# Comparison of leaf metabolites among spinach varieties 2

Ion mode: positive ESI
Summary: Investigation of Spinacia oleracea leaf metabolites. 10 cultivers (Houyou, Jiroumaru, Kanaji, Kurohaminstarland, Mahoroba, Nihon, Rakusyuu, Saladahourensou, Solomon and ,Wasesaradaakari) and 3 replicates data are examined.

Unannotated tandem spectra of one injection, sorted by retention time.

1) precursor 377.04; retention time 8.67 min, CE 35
m/z: 307.98; 308.94
Relative: 29; 100

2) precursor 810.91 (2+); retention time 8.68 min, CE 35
m/z: 665.82; 666.51; 680.13; 722.66; 727.63; 736.39; 737.04; 788.13; 789.01; 793.12; 794.07; 801.64; 994.35; 1065.50; 1164.57; 1165.57; 1221.52; 1222.55
Relative: 15; 9; 90; 22; 7; 100; 81; 33; 6; 12; 6; 8; 7; 15; 26; 13; 12; 6

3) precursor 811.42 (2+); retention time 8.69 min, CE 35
m/z: 666.30; 680.32; 681.17; 722.78; 723.61; 736.46; 737.09; 737.94; 788.41; 794.16; 802.16; 995.51; 1065.57; 1066.49; 1164.71; 1165.56; 1166.56; 1222.75
Relative: 12; 52; 11; 11; 5; 20; 100; 6; 18; 11; 6; 4; 6; 6; 12; 16; 5; 6

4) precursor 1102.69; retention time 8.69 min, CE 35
m/z: 485.36; 486.36; 487.25; 607.44; 608.31; 632.36; 647.30; 648.35; 665.25; 666.37; 874.47; 892.44; 893.35; 971.46; 1043.53; 1044.49; 1083.52; 1084.73
Relative: 19; 21; 7; 11; 8; 6; 29; 22; 82; 100; 8; 13; 6; 6; 9; 21; 7; 40

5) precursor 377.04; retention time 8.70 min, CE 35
m/z: 308.10; 309.06
Relative: 36; 100

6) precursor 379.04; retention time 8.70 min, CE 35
m/z: 310.05; 311.04
Relative: 32; 100

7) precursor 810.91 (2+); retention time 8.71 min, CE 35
m/z: 308.30; 666.19; 680.12; 722.70; 727.75; 728.58; 736.53; 737.44; 788.09; 788.94; 793.20; 994.39; 1065.48; 1066.55; 1164.52; 1165.54; 1221.62; 1222.59
Relative: 4; 20; 58; 14; 5; 3; 100; 11; 20; 3; 6; 4; 9; 4; 16; 11; 7; 4

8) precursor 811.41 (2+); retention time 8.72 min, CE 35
m/z: 666.43; 680.25; 681.03; 723.08; 728.09; 736.76; 737.55; 788.58; 793.56; 802.12; 995.52; 1065.37; 1066.41; 1067.54; 1164.51; 1165.56; 1166.51; 1222.59
Relative: 26; 50; 19; 17; 7; 100; 44; 20; 14; 6; 4; 4; 7; 3; 10; 26; 7; 9

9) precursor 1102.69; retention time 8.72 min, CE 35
m/z: 485.24; 486.29; 487.17; 608.31; 647.26; 648.40; 665.31; 666.38; 876.29; 891.56; 892.44; 893.37; 971.58; 989.47; 1043.42; 1044.49; 1083.63; 1084.67
Relative: 15; 20; 6; 6; 25; 25; 68; 100; 5; 7; 18; 5; 5; 8; 8; 23; 7; 32

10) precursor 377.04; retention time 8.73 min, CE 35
m/z: 308.05; 309.04
Relative: 31; 100

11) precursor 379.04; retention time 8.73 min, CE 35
m/z: 310.14; 311.01
Relative: 42; 100

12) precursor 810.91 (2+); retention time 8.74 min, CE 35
m/z: 665.87; 666.60; 680.07; 681.08; 722.67; 727.74; 736.62; 737.45; 788.12; 793.30; 801.79; 994.48; 1065.48; 1066.50; 1164.56; 1165.58; 1221.57; 1222.62
Relative: 9; 7; 56; 6; 15; 7; 100; 10; 24; 9; 4; 4; 7; 5; 15; 11; 6; 6

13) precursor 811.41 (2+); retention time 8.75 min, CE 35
m/z: 666.56; 679.94; 680.56; 722.79; 723.49; 737.01; 737.92; 788.34; 789.15; 793.39; 794.27; 994.51; 1065.57; 1066.55; 1164.65; 1165.55; 1166.64; 1222.55
Relative: 11; 19; 43; 9; 4; 100; 5; 14; 4; 4; 6; 4; 5; 8; 11; 13; 6; 8

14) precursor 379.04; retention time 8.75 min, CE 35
m/z: 310.14; 311.04
Relative: 39; 100

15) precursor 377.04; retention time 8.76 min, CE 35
m/z: 308.10; 309.05
Relative: 41; 100

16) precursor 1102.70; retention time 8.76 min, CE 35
m/z: 372.39; 485.26; 486.29; 504.38; 607.33; 608.28; 647.44; 648.43; 665.29; 666.27; 834.46; 891.70; 892.58; 893.49; 971.67; 1044.55; 1083.48; 1084.57
Relative: 6; 19; 17; 8; 12; 12; 34; 24; 90; 100; 5; 8; 7; 8; 7; 27; 5; 56

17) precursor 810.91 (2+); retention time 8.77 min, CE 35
m/z: 666.12; 680.05; 680.89; 722.66; 723.37; 727.86; 736.60; 737.47; 788.09; 788.97; 793.12; 801.78; 994.49; 1065.53; 1164.62; 1165.62; 1221.57; 1222.62
Relative: 15; 48; 6; 12; 3; 5; 100; 11; 23; 4; 6; 3; 6; 7; 14; 10; 9; 5

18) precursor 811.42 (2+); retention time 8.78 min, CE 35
m/z: 666.18; 680.18; 681.00; 722.75; 736.70; 737.48; 788.24; 788.95; 793.27; 793.99; 802.16; 1065.47; 1066.49; 1164.54; 1165.54; 1166.58; 1221.62; 1222.55
Relative: 13; 50; 12; 12; 100; 26; 17; 7; 5; 8; 6; 6; 7; 13; 14; 6; 6; 7

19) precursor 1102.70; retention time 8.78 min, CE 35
m/z: 339.21; 485.28; 486.24; 487.27; 607.49; 608.40; 647.43; 648.45; 665.32; 666.42; 745.99; 875.25; 892.36; 893.45; 971.51; 1043.43; 1044.46; 1084.68
Relative: 9; 17; 20; 7; 9; 7; 21; 28; 87; 100; 8; 7; 15; 7; 9; 7; 29; 37

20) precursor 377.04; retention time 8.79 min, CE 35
m/z: 308.13; 309.04
Relative: 36; 100

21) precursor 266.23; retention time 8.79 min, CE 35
m/z: 166.23; 174.17; 202.02; 220.11; 225.05; 238.05; 239.05; 249.11
Relative: 3; 2; 22; 4; 2; 34; 2; 100

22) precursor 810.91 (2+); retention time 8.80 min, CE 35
m/z: 666.06; 679.83; 680.46; 722.65; 728.17; 736.55; 737.45; 788.15; 788.90; 793.16; 794.06; 801.57; 994.46; 1065.61; 1066.47; 1164.55; 1165.51; 1221.57
Relative: 12; 24; 24; 11; 4; 100; 10; 18; 4; 6; 3; 5; 3; 9; 4; 14; 9; 7

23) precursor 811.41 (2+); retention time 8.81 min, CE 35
m/z: 666.24; 680.12; 680.96; 723.08; 736.71; 737.51; 787.83; 788.64; 793.31; 793.93; 802.33; 994.46; 1065.40; 1066.49; 1164.48; 1165.52; 1166.60; 1222.59
Relative: 12; 52; 18; 14; 100; 31; 5; 18; 6; 5; 5; 5; 5; 8; 12; 14; 5; 8

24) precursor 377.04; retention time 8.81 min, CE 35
m/z: 308.01; 308.99
Relative: 28; 100

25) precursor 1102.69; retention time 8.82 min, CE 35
m/z: 339.19; 485.37; 486.26; 487.29; 504.07; 607.38; 608.40; 647.34; 648.40; 665.30; 666.28; 892.33; 893.43; 989.57; 1044.40; 1074.75; 1083.58; 1084.64
Relative: 9; 11; 16; 10; 5; 8; 6; 30; 31; 81; 100; 11; 5; 7; 23; 4; 7; 39

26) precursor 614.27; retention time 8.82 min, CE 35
m/z: 355.14; 415.17; 422.01; 452.14; 453.40; 458.32; 511.20; 517.94; 522.28; 525.48; 531.08; 547.21; 556.36; 576.88; 581.74; 582.35; 596.44; 597.04
Relative: 30; 53; 49; 41; 45; 63; 39; 40; 50; 54; 73; 47; 30; 100; 45; 32; 39; 83

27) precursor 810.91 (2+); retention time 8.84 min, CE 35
m/z: 666.06; 679.87; 680.58; 722.69; 736.33; 737.05; 788.21; 792.81; 793.52; 801.68; 994.43; 1065.51; 1066.59; 1164.51; 1165.46; 1166.59; 1221.59; 1222.53
Relative: 23; 46; 37; 22; 100; 70; 27; 6; 11; 9; 8; 14; 6; 24; 13; 6; 12; 6

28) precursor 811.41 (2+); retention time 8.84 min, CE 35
m/z: 666.19; 667.05; 680.36; 681.56; 723.00; 727.71; 728.46; 736.82; 737.54; 788.55; 793.76; 802.11; 1065.53; 1066.55; 1164.53; 1165.52; 1166.65; 1222.57
Relative: 8; 6; 50; 4; 13; 4; 5; 100; 25; 28; 12; 6; 4; 3; 9; 18; 6; 6

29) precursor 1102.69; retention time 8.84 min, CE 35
m/z: 339.18; 485.38; 486.35; 487.08; 504.30; 607.35; 608.46; 647.30; 648.36; 665.19; 666.33; 746.26; 892.37; 893.39; 971.67; 989.61; 1044.52; 1084.66
Relative: 9; 15; 18; 8; 7; 10; 8; 17; 23; 68; 100; 9; 7; 4; 4; 4; 21; 38

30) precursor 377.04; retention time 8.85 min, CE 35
m/z: 308.01; 309.00
Relative: 29; 100

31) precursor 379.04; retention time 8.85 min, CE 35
m/z: 310.11; 311.04
Relative: 41; 100

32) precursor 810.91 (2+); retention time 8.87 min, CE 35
m/z: 665.86; 666.56; 679.83; 680.50; 722.68; 727.94; 736.58; 737.43; 787.84; 788.46; 793.17; 801.68; 994.46; 1065.47; 1164.54; 1165.57; 1221.52; 1222.54
Relative: 7; 6; 23; 31; 14; 6; 100; 12; 12; 13; 7; 4; 5; 8; 15; 9; 6; 5

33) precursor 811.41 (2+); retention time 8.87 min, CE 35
m/z: 666.19; 680.18; 681.02; 722.73; 727.83; 736.64; 737.46; 788.17; 789.05; 793.62; 801.81; 1065.47; 1066.44; 1164.52; 1165.58; 1166.56; 1221.61; 1222.58
Relative: 11; 44; 7; 12; 5; 100; 13; 18; 4; 6; 6; 7; 5; 15; 13; 4; 5; 5

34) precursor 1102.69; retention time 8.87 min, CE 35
m/z: 339.28; 357.32; 485.34; 486.34; 487.40; 607.36; 608.34; 647.15; 648.19; 665.31; 666.42; 892.38; 893.31; 970.60; 971.47; 1043.83; 1044.64; 1084.50
Relative: 11; 7; 20; 29; 8; 7; 12; 25; 30; 100; 85; 11; 12; 7; 8; 12; 16; 47

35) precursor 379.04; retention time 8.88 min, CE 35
m/z: 310.02; 310.99
Relative: 31; 100

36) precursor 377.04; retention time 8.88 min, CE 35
m/z: 307.98; 308.98
Relative: 33; 100

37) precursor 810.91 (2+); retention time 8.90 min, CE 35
m/z: 665.86; 666.49; 680.09; 680.99; 722.36; 723.05; 727.70; 736.56; 737.37; 788.13; 793.16; 994.40; 1065.49; 1066.56; 1164.46; 1165.55; 1221.58; 1222.66
Relative: 5; 7; 50; 5; 6; 7; 4; 100; 11; 18; 9; 3; 8; 4; 17; 7; 6; 3

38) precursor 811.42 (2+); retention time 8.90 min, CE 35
m/z: 666.09; 679.85; 680.50; 723.07; 728.09; 736.28; 737.05; 788.20; 789.07; 793.18; 794.02; 801.71; 1065.50; 1066.53; 1164.60; 1165.61; 1221.55; 1222.63
Relative: 17; 36; 45; 16; 7; 73; 100; 28; 6; 8; 6; 13; 9; 7; 25; 19; 11; 8

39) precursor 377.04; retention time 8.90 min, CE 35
m/z: 308.00; 309.02
Relative: 30; 100

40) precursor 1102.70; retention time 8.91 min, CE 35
m/z: 339.29; 485.40; 486.39; 487.35; 607.31; 608.36; 633.47; 647.21; 648.24; 665.28; 666.29; 834.76; 892.52; 893.56; 989.49; 1044.47; 1084.11; 1084.73
Relative: 6; 23; 17; 6; 9; 7; 5; 14; 24; 80; 100; 7; 15; 4; 4; 23; 10; 37

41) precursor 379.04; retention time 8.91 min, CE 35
m/z: 310.13; 311.03
Relative: 36; 100

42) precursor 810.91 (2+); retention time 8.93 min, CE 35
m/z: 666.07; 679.83; 680.46; 722.62; 723.43; 727.71; 736.62; 737.47; 787.84; 788.50; 793.51; 994.45; 1065.53; 1066.54; 1164.57; 1165.54; 1221.58; 1222.58
Relative: 11; 30; 26; 12; 3; 3; 100; 8; 12; 8; 9; 3; 7; 3; 14; 9; 9; 5

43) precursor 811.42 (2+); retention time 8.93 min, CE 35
m/z: 666.23; 680.25; 681.04; 722.98; 728.11; 736.74; 737.51; 788.23; 789.04; 793.29; 793.98; 802.03; 1065.48; 1066.49; 1164.50; 1165.48; 1166.53; 1222.62
Relative: 10; 56; 11; 19; 6; 100; 33; 18; 8; 5; 6; 8; 6; 6; 11; 20; 7; 8

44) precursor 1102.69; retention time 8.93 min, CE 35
m/z: 339.19; 391.39; 485.37; 486.23; 487.37; 607.35; 608.38; 647.27; 648.38; 665.27; 666.28; 892.48; 893.32; 971.67; 989.34; 1043.49; 1044.46; 1084.59
Relative: 7; 5; 13; 20; 6; 8; 14; 22; 28; 77; 100; 8; 10; 7; 9; 5; 32; 32

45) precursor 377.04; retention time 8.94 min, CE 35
m/z: 307.97; 308.98
Relative: 32; 100

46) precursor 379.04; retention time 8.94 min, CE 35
m/z: 309.99; 311.01
Relative: 32; 100

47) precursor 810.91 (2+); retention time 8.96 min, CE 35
m/z: 666.07; 679.76; 680.48; 722.65; 727.56; 736.35; 737.00; 787.84; 788.58; 793.23; 793.89; 801.75; 994.43; 1065.44; 1164.60; 1165.54; 1221.60; 1222.60
Relative: 22; 46; 42; 23; 9; 100; 78; 16; 13; 9; 7; 8; 8; 10; 28; 12; 10; 8

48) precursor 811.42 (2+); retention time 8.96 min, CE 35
m/z: 666.55; 680.21; 681.06; 722.83; 723.56; 728.08; 736.72; 737.48; 788.31; 789.09; 793.74; 994.44; 1065.35; 1066.44; 1164.50; 1165.51; 1166.54; 1222.53
Relative: 14; 51; 15; 13; 5; 6; 100; 32; 22; 9; 8; 4; 5; 8; 13; 19; 5; 6

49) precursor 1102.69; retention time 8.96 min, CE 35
m/z: 339.36; 391.34; 485.36; 486.34; 487.31; 504.30; 607.55; 608.34; 647.30; 648.32; 665.34; 666.26; 876.38; 892.37; 893.48; 971.43; 1044.41; 1084.51
Relative: 5; 5; 16; 17; 5; 5; 6; 12; 22; 24; 76; 100; 5; 13; 10; 9; 27; 51

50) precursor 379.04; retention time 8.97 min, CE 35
m/z: 309.95; 310.98
Relative: 31; 100

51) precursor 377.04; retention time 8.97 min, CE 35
m/z: 308.00; 309.00
Relative: 31; 100

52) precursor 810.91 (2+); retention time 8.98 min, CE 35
m/z: 438.94; 666.09; 680.11; 722.65; 727.76; 736.35; 737.00; 788.11; 793.22; 794.04; 801.72; 994.47; 1065.46; 1066.51; 1164.59; 1165.62; 1221.57; 1222.52
Relative: 5; 21; 100; 22; 8; 97; 84; 32; 16; 8; 6; 8; 14; 6; 27; 16; 12; 8

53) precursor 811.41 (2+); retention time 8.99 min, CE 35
m/z: 666.31; 679.97; 680.60; 723.02; 728.13; 736.83; 737.52; 788.39; 789.11; 793.67; 802.15; 995.60; 1065.55; 1066.49; 1164.57; 1165.55; 1166.55; 1222.63
Relative: 11; 16; 43; 14; 8; 100; 26; 20; 10; 12; 8; 5; 5; 6; 8; 18; 5; 9

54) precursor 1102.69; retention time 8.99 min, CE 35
m/z: 339.31; 485.33; 486.34; 607.34; 608.40; 647.26; 648.30; 665.27; 666.25; 891.62; 892.44; 893.40; 971.68; 989.47; 1043.62; 1044.45; 1083.64; 1084.59
Relative: 7; 19; 16; 8; 6; 24; 26; 85; 100; 5; 8; 6; 6; 7; 8; 20; 8; 42

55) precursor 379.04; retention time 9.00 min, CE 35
m/z: 309.98; 311.04
Relative: 32; 100

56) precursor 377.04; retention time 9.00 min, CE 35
m/z: 307.99; 308.99
Relative: 29; 100

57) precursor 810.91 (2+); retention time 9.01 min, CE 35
m/z: 666.07; 680.06; 680.91; 722.68; 727.72; 736.57; 737.46; 788.16; 792.75; 793.54; 801.61; 994.44; 1065.49; 1066.55; 1164.51; 1165.54; 1221.54; 1222.61
Relative: 12; 50; 6; 12; 5; 100; 9; 22; 3; 7; 4; 3; 8; 5; 16; 9; 10; 5

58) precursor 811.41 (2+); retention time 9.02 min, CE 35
m/z: 665.78; 666.60; 680.19; 681.03; 722.84; 723.57; 728.12; 736.74; 737.49; 788.23; 789.07; 793.74; 802.35; 1066.45; 1164.51; 1165.59; 1166.63; 1222.58
Relative: 6; 9; 44; 17; 10; 6; 6; 100; 32; 17; 7; 7; 5; 8; 10; 20; 5; 7

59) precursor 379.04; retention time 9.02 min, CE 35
m/z: 310.05; 311.04
Relative: 31; 100

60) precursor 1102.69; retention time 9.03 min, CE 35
m/z: 339.27; 485.27; 486.32; 487.27; 504.17; 607.32; 608.30; 647.31; 648.45; 665.27; 666.35; 746.31; 892.34; 893.45; 971.57; 1044.45; 1074.45; 1084.60
Relative: 11; 10; 29; 9; 6; 10; 7; 23; 32; 83; 100; 6; 17; 11; 7; 23; 7; 51
